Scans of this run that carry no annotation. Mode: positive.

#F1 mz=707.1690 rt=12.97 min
| m/z | rel. int. |
|---|---|
| 158.123 | 9 |
| 284.812 | 12 |
| 285.817 | 11 |
| 286.020 | 11 |
| 299.061 | 11 |
| 331.233 | 10 |
| 355.070 | 11 |
| 356.072 | 9 |
| 357.068 | 12 |
| 358.071 | 10 |
| 361.020 | 11 |
| 371.997 | 15 |
| 372.093 | 12 |
| 373.099 | 9 |
| 417.263 | 11 |
| 446.294 | 10 |
| 629.099 | 10 |
| 707.169 | 100 |

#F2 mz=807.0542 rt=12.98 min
| m/z | rel. int. |
|---|---|
| 157.122 | 17 |
| 165.964 | 4 |
| 177.045 | 6 |
| 206.138 | 8 |
| 222.972 | 4 |
| 225.152 | 5 |
| 371.240 | 4 |
| 375.229 | 4 |
| 437.229 | 6 |
| 678.476 | 4 |
| 714.547 | 5 |
| 719.241 | 4 |
| 727.517 | 4 |
| 728.515 | 4 |
| 766.994 | 5 |
| 798.176 | 4 |
| 805.550 | 7 |
| 807.054 | 100 |

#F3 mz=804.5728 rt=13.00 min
| m/z | rel. int. |
|---|---|
| 117.091 | 48 |
| 157.121 | 100 |
| 158.123 | 56 |
| 175.135 | 56 |
| 211.158 | 34 |
| 215.168 | 37 |
| 235.165 | 66 |
| 266.178 | 32 |
| 292.189 | 35 |
| 294.220 | 50 |
| 354.253 | 35 |
| 429.280 | 39 |
| 450.261 | 34 |
| 458.022 | 37 |
| 460.261 | 34 |
| 643.445 | 36 |
| 696.975 | 37 |
| 785.756 | 46 |

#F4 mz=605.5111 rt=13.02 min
| m/z | rel. int. |
|---|---|
| 184.888 | 6 |
| 286.809 | 6 |
| 310.301 | 7 |
| 323.255 | 35 |
| 324.256 | 23 |
| 325.276 | 10 |
| 374.943 | 10 |
| 376.069 | 7 |
| 407.337 | 7 |
| 447.294 | 6 |
| 519.268 | 8 |
| 547.496 | 8 |
| 585.557 | 10 |
| 601.699 | 7 |
| 602.558 | 6 |
| 603.350 | 7 |
| 603.408 | 20 |
| 605.511 | 100 |

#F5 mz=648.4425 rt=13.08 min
| m/z | rel. int. |
|---|---|
| 117.089 | 17 |
| 162.135 | 9 |
| 184.884 | 12 |
| 210.078 | 8 |
| 234.178 | 11 |
| 313.203 | 11 |
| 314.205 | 8 |
| 318.044 | 12 |
| 351.227 | 14 |
| 380.746 | 15 |
| 447.299 | 9 |
| 468.815 | 9 |
| 496.325 | 10 |
| 505.332 | 11 |
| 525.848 | 8 |
| 611.910 | 10 |
| 621.419 | 14 |
| 648.440 | 100 |

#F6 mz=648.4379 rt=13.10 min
| m/z | rel. int. |
|---|---|
| 101.097 | 13 |
| 144.075 | 9 |
| 157.102 | 9 |
| 213.187 | 10 |
| 244.174 | 10 |
| 255.154 | 11 |
| 351.242 | 12 |
| 380.745 | 9 |
| 409.263 | 14 |
| 438.291 | 9 |
| 441.270 | 10 |
| 441.947 | 10 |
| 467.320 | 10 |
| 576.384 | 8 |
| 622.429 | 10 |
| 642.017 | 12 |
| 645.926 | 9 |
| 648.436 | 100 |

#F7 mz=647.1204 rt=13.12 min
| m/z | rel. int. |
|---|---|
| 186.121 | 52 |
| 273.123 | 47 |
| 344.217 | 57 |
| 345.216 | 47 |
| 389.246 | 48 |
| 421.316 | 46 |
| 436.962 | 58 |
| 438.290 | 50 |
| 443.979 | 64 |
| 447.302 | 58 |
| 462.305 | 45 |
| 468.832 | 50 |
| 487.325 | 48 |
| 510.304 | 58 |
| 554.891 | 53 |
| 564.379 | 100 |
| 621.419 | 47 |
| 640.484 | 50 |

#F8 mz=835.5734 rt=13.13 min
| m/z | rel. int. |
|---|---|
| 115.075 | 9 |
| 117.090 | 6 |
| 157.124 | 18 |
| 177.115 | 5 |
| 206.139 | 5 |
| 215.166 | 8 |
| 291.220 | 5 |
| 503.984 | 5 |
| 527.362 | 5 |
| 544.022 | 7 |
| 677.502 | 6 |
| 735.508 | 5 |
| 750.011 | 5 |
| 756.528 | 6 |
| 756.659 | 5 |
| 807.557 | 5 |
| 820.777 | 5 |
| 835.574 | 100 |

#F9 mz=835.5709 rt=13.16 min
| m/z | rel. int. |
|---|---|
| 133.086 | 7 |
| 157.125 | 12 |
| 177.119 | 10 |
| 206.137 | 15 |
| 207.114 | 7 |
| 217.181 | 5 |
| 264.180 | 11 |
| 356.124 | 5 |
| 625.397 | 5 |
| 649.865 | 5 |
| 671.398 | 6 |
| 710.479 | 6 |
| 750.032 | 5 |
| 756.499 | 5 |
| 782.646 | 5 |
| 793.860 | 5 |
| 833.673 | 5 |
| 835.570 | 100 |

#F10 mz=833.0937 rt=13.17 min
| m/z | rel. int. |
|---|---|
| 157.121 | 100 |
| 177.119 | 19 |
| 206.141 | 21 |
| 213.050 | 21 |
| 215.161 | 47 |
| 235.160 | 21 |
| 236.167 | 19 |
| 252.121 | 23 |
| 485.305 | 21 |
| 509.907 | 21 |
| 529.067 | 22 |
| 595.440 | 26 |
| 618.310 | 19 |
| 662.470 | 22 |
| 807.703 | 24 |
| 819.943 | 20 |
| 829.224 | 19 |
| 830.337 | 31 |

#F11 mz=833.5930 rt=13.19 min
| m/z | rel. int. |
|---|---|
| 99.079 | 82 |
| 157.120 | 100 |
| 175.133 | 51 |
| 177.126 | 56 |
| 214.155 | 47 |
| 215.160 | 57 |
| 229.046 | 46 |
| 259.210 | 51 |
| 375.215 | 60 |
| 487.320 | 64 |
| 491.590 | 53 |
| 513.801 | 51 |
| 581.736 | 53 |
| 751.481 | 46 |
| 779.542 | 52 |
| 780.658 | 80 |
| 796.800 | 77 |
| 830.903 | 58 |

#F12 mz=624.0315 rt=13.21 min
| m/z | rel. int. |
|---|---|
| 331.952 | 2 |
| 393.970 | 3 |
| 413.976 | 3 |
| 455.986 | 2 |
| 475.992 | 3 |
| 477.988 | 5 |
| 540.003 | 13 |
| 541.006 | 2 |
| 558.015 | 4 |
| 622.028 | 100 |

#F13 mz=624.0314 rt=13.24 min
| m/z | rel. int. |
|---|---|
| 393.968 | 3 |
| 413.976 | 2 |
| 415.970 | 3 |
| 455.986 | 3 |
| 475.993 | 3 |
| 477.986 | 6 |
| 540.005 | 14 |
| 558.014 | 5 |
| 622.027 | 100 |
| 624.031 | 3 |

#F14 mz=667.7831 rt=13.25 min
| m/z | rel. int. |
|---|---|
| 117.091 | 12 |
| 160.991 | 12 |
| 233.167 | 10 |
| 240.126 | 10 |
| 263.009 | 15 |
| 329.047 | 12 |
| 389.250 | 12 |
| 467.814 | 15 |
| 544.721 | 12 |
| 561.364 | 13 |
| 567.705 | 11 |
| 622.036 | 17 |
| 626.636 | 14 |
| 632.443 | 14 |
| 660.864 | 17 |
| 664.184 | 13 |
| 665.949 | 15 |
| 667.784 | 100 |

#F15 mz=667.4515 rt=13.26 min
| m/z | rel. int. |
|---|---|
| 157.119 | 22 |
| 167.923 | 15 |
| 186.122 | 15 |
| 284.814 | 47 |
| 284.974 | 26 |
| 311.202 | 18 |
| 345.219 | 15 |
| 389.253 | 21 |
| 429.104 | 19 |
| 467.317 | 16 |
| 467.806 | 15 |
| 486.806 | 17 |
| 487.816 | 15 |
| 563.378 | 19 |
| 621.418 | 22 |
| 622.017 | 16 |
| 664.448 | 16 |
| 667.451 | 100 |

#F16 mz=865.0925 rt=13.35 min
| m/z | rel. int. |
|---|---|
| 133.087 | 7 |
| 144.948 | 8 |
| 157.119 | 14 |
| 177.120 | 12 |
| 181.940 | 6 |
| 190.902 | 11 |
| 192.949 | 8 |
| 226.967 | 6 |
| 282.861 | 9 |
| 286.010 | 9 |
| 371.242 | 12 |
| 395.755 | 13 |
| 775.575 | 8 |
| 775.902 | 7 |
| 778.865 | 7 |
| 843.418 | 7 |
| 863.567 | 7 |
| 865.090 | 100 |

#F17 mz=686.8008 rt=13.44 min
| m/z | rel. int. |
|---|---|
| 157.118 | 20 |
| 177.113 | 15 |
| 181.953 | 15 |
| 186.117 | 24 |
| 289.961 | 14 |
| 313.201 | 17 |
| 314.218 | 14 |
| 389.252 | 21 |
| 447.295 | 23 |
| 460.321 | 17 |
| 545.357 | 17 |
| 621.416 | 20 |
| 653.081 | 14 |
| 670.442 | 17 |
| 679.459 | 28 |
| 680.341 | 13 |
| 681.873 | 14 |
| 686.799 | 100 |

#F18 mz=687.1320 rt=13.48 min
| m/z | rel. int. |
|---|---|
| 157.120 | 13 |
| 186.124 | 13 |
| 284.815 | 13 |
| 285.246 | 9 |
| 342.231 | 10 |
| 351.228 | 10 |
| 438.790 | 9 |
| 495.322 | 12 |
| 496.333 | 11 |
| 554.378 | 14 |
| 563.377 | 10 |
| 564.689 | 10 |
| 623.041 | 9 |
| 655.774 | 14 |
| 667.158 | 10 |
| 677.520 | 10 |
| 680.448 | 12 |
| 687.130 | 100 |

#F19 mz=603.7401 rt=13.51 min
| m/z | rel. int. |
|---|---|
| 105.071 | 9 |
| 117.075 | 9 |
| 117.090 | 9 |
| 133.084 | 10 |
| 157.122 | 23 |
| 177.118 | 9 |
| 250.871 | 13 |
| 285.818 | 10 |
| 371.240 | 14 |
| 400.110 | 10 |
| 414.959 | 10 |
| 429.306 | 11 |
| 458.312 | 12 |
| 515.328 | 10 |
| 554.877 | 9 |
| 562.379 | 11 |
| 586.765 | 10 |
| 603.741 | 100 |

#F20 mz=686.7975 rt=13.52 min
| m/z | rel. int. |
|---|---|
| 175.130 | 13 |
| 181.953 | 10 |
| 190.901 | 30 |
| 197.113 | 11 |
| 215.147 | 12 |
| 216.147 | 11 |
| 233.176 | 11 |
| 313.207 | 11 |
| 343.229 | 15 |
| 351.225 | 18 |
| 371.750 | 12 |
| 389.247 | 11 |
| 438.293 | 12 |
| 467.812 | 11 |
| 525.840 | 12 |
| 583.909 | 11 |
| 679.465 | 13 |
| 686.796 | 100 |

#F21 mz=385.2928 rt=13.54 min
| m/z | rel. int. |
|---|---|
| 97.099 | 10 |
| 115.967 | 7 |
| 133.094 | 9 |
| 141.069 | 8 |
| 161.973 | 10 |
| 163.056 | 8 |
| 165.977 | 9 |
| 171.035 | 6 |
| 173.131 | 6 |
| 184.889 | 9 |
| 188.071 | 8 |
| 249.172 | 9 |
| 252.871 | 8 |
| 259.125 | 9 |
| 276.104 | 11 |
| 321.314 | 6 |
| 383.311 | 10 |
| 385.290 | 100 |

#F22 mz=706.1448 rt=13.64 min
| m/z | rel. int. |
|---|---|
| 117.091 | 12 |
| 157.119 | 13 |
| 170.030 | 18 |
| 175.128 | 12 |
| 215.147 | 16 |
| 273.190 | 27 |
| 284.816 | 15 |
| 351.234 | 16 |
| 367.284 | 14 |
| 369.786 | 14 |
| 373.896 | 13 |
| 447.295 | 18 |
| 467.309 | 17 |
| 621.420 | 17 |
| 648.464 | 13 |
| 702.970 | 13 |
| 704.206 | 13 |
| 706.148 | 100 |

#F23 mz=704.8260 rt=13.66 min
| m/z | rel. int. |
|---|---|
| 118.974 | 64 |
| 157.100 | 54 |
| 162.910 | 46 |
| 273.190 | 59 |
| 284.814 | 100 |
| 292.683 | 48 |
| 380.250 | 48 |
| 400.280 | 74 |
| 438.793 | 46 |
| 447.289 | 69 |
| 449.310 | 47 |
| 505.333 | 62 |
| 525.355 | 67 |
| 554.448 | 46 |
| 622.416 | 49 |
| 634.435 | 48 |
| 679.444 | 55 |
| 701.589 | 68 |

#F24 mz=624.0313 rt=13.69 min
| m/z | rel. int. |
|---|---|
| 331.953 | 3 |
| 393.971 | 4 |
| 413.977 | 3 |
| 415.971 | 2 |
| 455.986 | 3 |
| 475.993 | 4 |
| 477.988 | 7 |
| 540.004 | 14 |
| 541.006 | 3 |
| 558.013 | 4 |
| 622.027 | 100 |
| 624.032 | 3 |

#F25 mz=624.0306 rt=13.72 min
| m/z | rel. int. |
|---|---|
| 331.954 | 2 |
| 393.971 | 4 |
| 413.973 | 3 |
| 415.971 | 2 |
| 455.986 | 4 |
| 475.992 | 4 |
| 477.988 | 5 |
| 540.004 | 14 |
| 541.008 | 2 |
| 558.014 | 7 |
| 622.026 | 100 |

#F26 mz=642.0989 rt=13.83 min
| m/z | rel. int. |
|---|---|
| 153.096 | 7 |
| 158.973 | 10 |
| 177.121 | 12 |
| 305.165 | 7 |
| 307.122 | 7 |
| 371.758 | 11 |
| 390.987 | 10 |
| 399.756 | 7 |
| 409.266 | 8 |
| 475.222 | 9 |
| 499.161 | 8 |
| 612.430 | 7 |
| 618.414 | 8 |
| 621.442 | 10 |
| 622.763 | 8 |
| 639.439 | 9 |
| 640.432 | 7 |
| 642.098 | 100 |

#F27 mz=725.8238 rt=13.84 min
| m/z | rel. int. |
|---|---|
| 186.122 | 11 |
| 244.152 | 14 |
| 295.221 | 16 |
| 360.222 | 11 |
| 402.762 | 11 |
| 409.277 | 13 |
| 460.304 | 11 |
| 466.524 | 11 |
| 487.323 | 21 |
| 496.323 | 16 |
| 545.379 | 12 |
| 554.858 | 11 |
| 670.457 | 11 |
| 679.474 | 14 |
| 714.820 | 14 |
| 717.494 | 17 |
| 721.476 | 15 |
| 725.829 | 100 |

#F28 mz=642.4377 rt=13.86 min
| m/z | rel. int. |
|---|---|
| 115.079 | 10 |
| 157.118 | 15 |
| 177.116 | 7 |
| 190.904 | 8 |
| 206.136 | 9 |
| 293.190 | 8 |
| 295.180 | 7 |
| 369.789 | 8 |
| 371.245 | 8 |
| 411.291 | 9 |
| 443.149 | 8 |
| 488.332 | 8 |
| 582.051 | 8 |
| 604.729 | 12 |
| 630.616 | 10 |
| 633.388 | 13 |
| 640.448 | 22 |
| 642.435 | 100 |

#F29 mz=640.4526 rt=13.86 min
| m/z | rel. int. |
|---|---|
| 99.082 | 39 |
| 138.992 | 43 |
| 157.123 | 100 |
| 206.138 | 67 |
| 215.165 | 52 |
| 216.920 | 36 |
| 254.053 | 37 |
| 284.807 | 30 |
| 295.187 | 33 |
| 309.982 | 36 |
| 353.231 | 34 |
| 391.748 | 31 |
| 512.334 | 34 |
| 531.378 | 43 |
| 546.379 | 57 |
| 627.826 | 44 |
| 637.370 | 38 |
| 640.457 | 35 |

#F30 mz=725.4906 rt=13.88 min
| m/z | rel. int. |
|---|---|
| 146.026 | 11 |
| 158.965 | 12 |
| 175.137 | 12 |
| 186.122 | 22 |
| 187.128 | 11 |
| 255.180 | 12 |
| 283.179 | 13 |
| 301.902 | 13 |
| 302.714 | 12 |
| 342.220 | 18 |
| 384.982 | 12 |
| 447.305 | 13 |
| 511.837 | 11 |
| 563.373 | 12 |
| 566.412 | 15 |
| 612.386 | 11 |
| 705.465 | 11 |
| 725.496 | 100 |

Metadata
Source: Homo sapiens
Mass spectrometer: maXis
Study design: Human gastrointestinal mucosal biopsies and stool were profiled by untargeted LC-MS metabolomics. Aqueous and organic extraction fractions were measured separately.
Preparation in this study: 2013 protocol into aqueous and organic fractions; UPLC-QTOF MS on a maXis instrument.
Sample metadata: method: organic extract, maXis; material: gastrointestinal mucosal biopsy or stool
Study: Human dataset
